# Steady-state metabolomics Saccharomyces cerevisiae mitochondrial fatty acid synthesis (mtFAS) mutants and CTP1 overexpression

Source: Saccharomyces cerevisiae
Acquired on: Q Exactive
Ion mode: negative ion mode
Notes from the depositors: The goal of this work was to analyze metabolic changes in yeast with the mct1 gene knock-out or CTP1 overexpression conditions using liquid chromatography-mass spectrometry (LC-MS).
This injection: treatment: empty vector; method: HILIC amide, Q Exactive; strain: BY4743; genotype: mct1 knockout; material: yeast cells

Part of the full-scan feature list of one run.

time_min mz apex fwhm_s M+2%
6.86 134.895 1.1e7 3 -
6.86 424.081 7.8e6 7 -
6.86 142.066 7.3e6 8 -
6.86 335.092 4.4e6 6 -
6.86 317.081 4.2e6 9 -
6.86 191.083 3.9e6 8 -
6.86 136.892 3.8e6 7 -
6.86 109.041 1.2e7 4 -
6.86 157.062 7.9e6 7 -
6.86 72.009 4.4e6 9 -
6.87 231.077 5.5e6 7 -
6.87 192.067 5.1e6 7 -
6.87 463.092 3.5e6 6 -
6.87 550.149 3.4e6 6 -
6.87 159.093 1.6e7 8 -
6.87 628.171 6.5e6 6 49
6.87 242.003 6.3e6 2 -
6.87 103.056 4.8e6 8 -
6.87 667.182 4.8e6 5 41
6.87 75.009 3.0e6 5 -
6.88 114.039 9.4e6 1 -
6.88 589.160 7.0e6 6 40
6.88 166.079 3.4e6 9 -
6.88 186.056 3.0e6 8 -
6.88 205.089 3.3e6 4 -
6.89 238.940 1.7e7 8 -
6.90 116.051 1.8e7 2 -
6.91 203.074 3.5e6 7 -
6.91 555.176 6.1e6 5 -
6.91 516.165 5.0e6 5 -
6.91 594.186 3.2e6 4 42
6.92 417.035 4.7e6 5 -
6.92 70.030 3.2e6 3 -
6.93 411.107 4.4e6 6 -
6.93 315.058 1.6e7 5 -
6.93 114.020 1.6e7 6 -
6.93 130.082 7.3e6 6 -
6.93 378.024 4.5e6 3 -
6.93 159.030 3.8e6 6 -
6.93 482.181 8.6e6 7 43
6.93 96.009 3.7e6 7 -
6.94 194.950 7.6e6 8 -
6.94 353.014 5.4e6 7 -
6.94 158.023 3.4e6 6 -
6.95 130.082 1.2e7 5 -
6.95 344.040 5.6e6 5 -
6.95 390.097 5.5e6 5 -
6.95 257.950 5.1e6 9 -
6.95 114.033 4.3e6 6 -
6.95 521.192 6.9e6 8 36
6.95 346.035 2.8e6 3 -
6.96 349.034 5.0e6 4 -
6.96 388.045 5.1e6 5 43
6.97 111.020 6.6e6 6 -
6.99 279.060 4.7e6 6 -
7.00 281.112 3.9e6 8 -
7.00 401.095 4.1e6 5 -
7.01 132.094 4.1e6 9 -
7.02 247.094 3.9e6 5 -
7.02 131.095 1.7e7 10 -
7.02 159.086 3.1e6 6 -
7.03 209.950 5.9e6 6 -
7.03 242.003 4.4e6 6 -
7.03 136.892 4.1e6 11 -
7.03 287.052 1.4e7 4 -
7.03 453.191 3.6e6 6 -
7.03 228.960 2.8e6 5 -
7.03 362.103 4.7e6 8 -
7.03 308.050 3.0e6 8 -
7.04 175.061 3.1e6 7 -
7.04 131.085 9.0e6 8 -
7.04 262.039 2.7e6 5 -
7.05 377.123 1.3e7 11 -
7.05 360.107 1.1e7 9 -
7.05 452.189 3.5e6 5 -
7.05 363.107 4.7e6 7 -
7.06 115.921 9.4e6 7 -
7.06 379.118 5.7e6 9 21
7.06 317.101 1.3e7 8 -
7.06 451.194 6.3e6 6 -
7.06 319.097 5.0e6 9 -
7.07 100.934 5.0e6 6 -
7.07 414.246 4.3e6 6 -
7.07 134.048 4.2e6 50 -
7.07 183.041 3.7e6 5 -
7.07 283.164 1.3e7 8 -
7.07 116.929 1.2e7 8 -
7.07 353.078 2.9e6 4 -
7.08 299.138 9.6e6 8 -
7.11 111.020 7.4e6 3 -
7.16 106.041 2.8e6 1 -
7.25 282.084 9.9e6 12 -
7.29 106.041 2.8e6 1 -
7.31 128.039 1.4e7 24 1
7.31 335.155 3.8e6 6 -
7.31 113.036 1.1e7 1 -
7.32 130.083 5.9e6 4 -
7.37 219.078 9.2e6 13 -
7.39 130.083 5.2e6 5 -
7.41 113.036 1.6e7 11 -
7.46 231.099 5.0e6 13 -
7.51 236.093 7.0e6 14 -
7.52 187.073 3.1e6 10 -
7.53 326.124 7.6e6 13 -
7.53 367.105 3.3e6 31 -
7.55 179.056 3.7e6 12 -
7.55 100.041 3.3e6 8 -
7.56 115.921 3.0e6 15 -
7.56 299.068 2.9e6 15 -
7.56 89.025 2.7e6 15 -
7.57 150.040 4.2e6 13 -
7.58 213.013 6.8e6 24 -
7.59 128.031 2.8e6 6 -
7.60 308.099 1.1e7 14 -
7.63 134.895 1.1e7 45 -
7.63 209.950 6.0e6 12 -
7.66 279.060 8.8e6 16 -
7.76 201.026 7.1e6 33 -
7.82 217.003 6.5e6 29 -
7.89 111.020 4.0e6 2 -
7.92 187.109 4.5e6 8 -
7.92 111.020 5.7e6 2 -
7.93 180.059 2.8e6 3 -
7.94 265.044 9.9e6 11 -
7.94 130.092 6.3e6 4 -
7.96 180.059 3.5e6 7 -
7.96 111.020 7.2e6 2 -
7.97 116.929 1.0e7 9 -
7.97 400.100 5.3e6 10 -
7.97 117.075 7.3e6 3 -
7.97 130.092 6.4e6 2 -
7.98 180.060 4.6e6 4 -
7.98 208.062 3.1e6 11 -
7.98 236.093 1.3e7 11 -
7.98 111.020 7.6e6 1 -
7.99 365.135 8.3e6 12 -
7.99 180.059 4.5e6 8 -
7.99 326.124 1.6e7 11 -
7.99 279.992 6.0e6 7 -
7.99 275.104 5.5e6 12 -
7.99 278.103 3.7e6 9 -
7.99 147.045 2.8e6 10 -
8.00 111.020 8.4e6 1 -
8.00 564.184 3.5e6 8 -
8.01 93.035 5.1e6 10 -
8.01 428.131 3.9e6 12 -
8.01 327.128 3.0e6 10 -
8.02 116.075 4.6e6 6 -
8.02 203.083 1.5e7 13 -
8.02 130.091 1.1e7 3 -
8.02 267.146 1.1e7 11 -
8.02 111.020 9.1e6 2 -
8.02 249.981 8.0e6 9 -
8.02 417.060 4.7e6 9 -
8.02 287.052 3.7e6 12 -
8.03 119.050 7.0e6 7 -
8.03 217.991 6.4e6 9 -
8.08 187.073 9.4e6 6 -
8.08 180.072 9.6e6 6 -
8.08 180.073 7.9e6 6 -
8.08 495.197 2.7e6 9 -
8.10 106.041 3.2e6 1 -
8.11 355.136 7.5e6 9 -
8.12 144.067 4.0e6 10 -
8.14 305.045 4.8e6 9 -
8.15 408.097 4.1e6 6 -
8.15 392.065 1.7e7 8 4
8.15 465.139 2.8e6 6 -
8.16 356.044 2.7e6 8 -
8.16 607.271 3.5e6 7 -
8.17 242.960 3.2e6 7 -
8.17 135.030 1.6e7 7 -
8.17 119.035 1.4e7 2 -
8.17 116.074 7.6e6 4 -
8.17 173.057 4.4e6 5 -
8.17 339.069 7.7e6 6 -
8.17 278.981 6.7e6 10 -
8.17 233.078 5.5e6 5 -
8.17 244.130 5.1e6 5 -
8.17 305.081 4.1e6 4 -
8.17 383.059 3.6e6 4 -
8.18 638.199 9.8e6 8 -
8.18 643.206 3.2e6 11 -
8.18 154.062 3.1e6 4 -
8.18 130.082 7.7e6 6 -
8.19 282.065 1.7e7 6 -
8.19 248.077 7.1e6 5 -
8.19 155.046 4.0e6 6 -
8.19 245.093 2.7e6 6 -
8.20 130.084 1.3e7 3 -
8.20 429.199 5.0e6 7 -
8.20 639.203 3.7e6 6 -
8.20 641.208 5.1e6 9 -
8.20 237.088 3.5e6 4 -
8.20 130.080 3.0e6 6 -
8.21 149.046 4.4e6 6 -
8.22 233.122 3.6e6 10 -
8.22 642.206 7.8e6 11 -
8.23 603.244 7.1e6 6 -
8.23 71.016 4.6e6 3 -
8.23 435.198 4.6e6 11 -
8.23 110.098 4.4e6 11 -
8.23 222.044 2.9e6 4 -
8.24 480.189 5.1e6 8 -
8.24 284.161 4.5e6 7 -
8.24 256.119 3.8e6 11 -
8.24 83.014 3.7e6 4 -
8.24 152.108 3.3e6 11 -
8.24 235.072 4.4e6 13 -
8.24 159.086 2.8e6 7 -
8.24 371.193 3.7e6 7 -
8.25 607.256 2.8e6 3 -
8.25 173.101 4.3e6 6 -
8.25 660.162 3.0e6 8 -
8.26 245.122 6.8e6 13 -
8.26 131.085 5.5e6 6 -
8.26 132.094 4.5e6 2 -
8.26 96.082 3.2e6 5 -
8.27 190.055 1.6e7 15 -
8.27 115.077 4.5e6 11 -
8.27 222.077 1.1e7 6 -
8.27 292.086 8.9e6 9 -
8.27 298.129 6.2e6 6 -
8.27 234.135 5.1e6 6 -
8.27 83.014 4.6e6 2 -
8.27 250.075 1.1e7 7 -
8.27 244.065 8.7e6 8 10
8.28 656.156 3.2e6 6 -
8.29 361.134 9.4e6 13 -
8.29 274.104 6.6e6 5 -
8.29 215.112 4.7e6 12 -
8.29 129.050 1.1e7 9 -
8.29 131.085 4.6e6 5 -
8.30 260.077 6.4e6 6 -
8.30 117.929 5.7e6 27 -
8.30 264.055 3.9e6 7 -
8.30 232.065 1.5e7 9 -
8.30 147.045 3.5e6 22 -
8.31 262.039 1.6e7 6 5
8.31 144.030 5.2e6 8 -
8.31 131.095 5.2e6 5 -
8.31 274.141 4.0e6 6 -
8.31 173.039 1.0e7 9 -
8.31 143.046 5.9e6 5 -
8.32 353.102 7.3e6 9 -
8.32 406.183 4.0e6 7 -
8.32 83.014 5.4e6 3 -
8.32 127.052 3.7e6 5 -
8.33 393.188 8.3e6 7 -
8.33 283.105 1.0e7 6 -
8.33 335.146 4.6e6 11 -
8.33 320.099 3.3e6 7 -
8.34 129.104 3.5e6 4 -
8.34 216.088 4.1e6 7 -
8.34 211.001 1.2e7 6 -
8.34 381.130 1.1e7 7 -
8.34 196.062 4.0e6 9 -
8.35 130.083 4.5e6 6 -
8.35 371.266 4.4e6 7 -
8.35 354.086 3.2e6 14 -
8.35 83.014 6.9e6 2 -
8.35 294.065 2.8e6 7 -
8.36 114.028 8.1e6 8 -
8.36 269.114 3.7e6 14 -
8.37 291.102 4.6e6 6 -
8.37 265.094 4.1e6 6 -
8.37 257.114 3.3e6 7 -
8.37 354.178 3.1e6 5 -
8.37 119.039 2.8e6 3 -
8.37 131.095 3.7e6 6 -
8.38 301.104 5.1e6 6 -
8.38 232.083 3.2e6 9 -
8.38 207.089 8.1e6 7 -
8.38 269.070 3.8e6 7 -
8.38 135.045 3.3e6 8 -
8.38 203.083 1.4e7 27 -
8.38 163.099 5.3e6 6 -
8.38 275.104 4.8e6 19 -
8.38 278.103 4.0e6 24 -
8.40 236.093 1.3e7 31 -
8.40 71.016 1.2e7 1 -
8.40 230.115 1.0e7 7 -
8.40 165.075 5.1e6 26 -
8.41 175.073 1.6e7 11 -
8.41 179.035 8.8e6 6 -
8.41 157.062 5.1e6 6 -
8.41 322.114 3.0e6 11 -
8.42 131.046 1.1e7 7 -
8.42 334.133 2.8e6 7 -
8.42 412.220 2.7e6 9 -
8.43 156.067 9.6e6 3 -
8.43 83.014 8.2e6 4 -
8.43 260.088 4.2e6 6 -
8.44 324.076 8.7e6 7 -
8.44 384.052 4.5e6 7 -
8.45 216.036 5.3e6 24 -
8.46 324.109 5.1e6 9 -
8.46 282.098 8.8e6 8 -
8.46 162.049 5.5e6 43 -
8.46 178.051 4.8e6 7 -
8.46 424.031 3.9e6 22 -
8.47 222.077 9.2e6 9 -
8.47 264.088 7.6e6 9 -
8.47 163.040 7.2e6 10 -
8.47 115.060 7.5e6 12 -
8.47 144.039 4.0e6 32 -
8.47 120.039 3.9e6 28 -
8.49 292.167 3.5e6 11 -
8.50 191.056 5.2e6 18 -
8.50 295.123 4.1e6 11 -
8.50 149.046 1.5e7 28 -
8.50 249.062 3.8e6 11 -
8.50 276.088 3.4e6 9 -
8.51 83.014 8.7e6 2 -
8.52 90.028 7.8e6 30 -
8.52 180.073 7.5e6 7 -
8.52 379.172 5.2e6 8 -
8.52 111.009 3.3e6 5 -
8.53 145.062 4.1e6 7 -
8.53 125.025 1.1e7 37 -
8.53 72.017 4.9e6 24 -
8.54 89.028 1.9e7 4 -
8.54 359.119 5.4e6 22 -
8.54 300.156 3.0e6 7 -
8.54 111.009 3.5e6 2 -
8.54 119.039 3.5e6 24 -
8.55 115.040 3.4e6 22 -
8.56 415.183 6.8e6 17 -
8.56 111.009 3.5e6 1 -
8.57 245.043 3.6e6 8 -
8.57 83.014 9.0e6 3 -
8.57 129.020 7.6e6 39 -
8.57 202.084 6.6e6 7 -
8.58 86.033 3.3e6 32 -
8.58 401.076 7.1e6 23 -
8.58 179.062 5.7e6 9 -
8.60 83.014 8.8e6 4 -
8.60 114.028 9.1e6 18 -
8.61 303.120 7.3e6 10 -
8.61 97.030 5.6e6 40 -
8.61 72.993 7.0e6 27 -
8.61 227.104 5.8e6 8 -
8.62 111.009 3.2e6 24 -
8.62 131.040 2.9e6 3 -
8.62 96.960 3.3e6 27 -
8.63 161.057 1.1e7 7 -
8.63 260.125 2.7e6 7 -
8.63 273.109 3.6e6 7 -
8.64 116.075 1.2e7 4 -
8.64 156.067 1.7e7 17 -
8.66 83.014 8.0e6 2 -
8.67 130.092 1.6e7 2 -
8.67 254.067 6.6e6 7 -
8.67 255.054 1.1e7 9 -
8.67 83.014 7.8e6 2 -
8.67 141.020 2.8e6 66 -
8.68 72.018 3.6e6 1 -
8.68 259.130 5.4e6 9 -
8.69 71.016 1.3e7 1 -
8.69 102.028 8.2e6 35 -
8.69 188.100 6.6e6 14 -
8.70 177.041 6.6e6 26 -
8.70 241.012 6.3e6 8 -
8.70 182.970 3.5e6 7 -
8.70 114.056 7.2e6 15 -
8.71 73.029 1.3e7 16 -
8.71 83.014 8.2e6 6 -
8.71 240.051 4.7e6 6 -
8.71 269.088 3.4e6 20 -
8.72 166.996 4.0e6 7 -
8.72 614.174 3.4e6 11 -
8.72 212.093 9.5e6 14 -
8.72 195.051 5.0e6 17 -
8.72 118.076 2.9e6 12 -
8.73 71.016 1.1e7 2 -
8.74 218.103 1.6e7 16 -
8.74 279.128 1.4e7 16 -
8.75 270.146 8.3e6 16 -
8.75 179.063 4.3e6 8 -
8.76 145.062 5.4e6 7 -
8.76 232.094 1.8e7 8 -
8.76 130.092 1.8e7 6 -
8.76 189.096 1.4e7 16 -
8.76 260.114 1.1e7 15 -
8.76 189.088 7.9e6 7 -
8.76 75.009 6.5e6 28 -
8.76 159.078 5.2e6 7 -
8.76 99.046 2.7e6 33 -
8.77 130.051 3.3e6 14 -
8.77 96.082 2.8e6 13 -
8.78 351.141 4.8e6 14 -
8.78 334.114 3.4e6 19 -
8.80 426.108 1.6e7 11 -
8.80 113.036 6.5e6 4 -
8.80 246.109 1.1e7 7 8
8.80 130.091 1.7e7 8 -
8.81 83.014 6.5e6 3 -
8.82 193.035 3.3e6 15 -
8.82 336.076 3.2e6 9 -
8.82 232.083 4.9e6 8 -
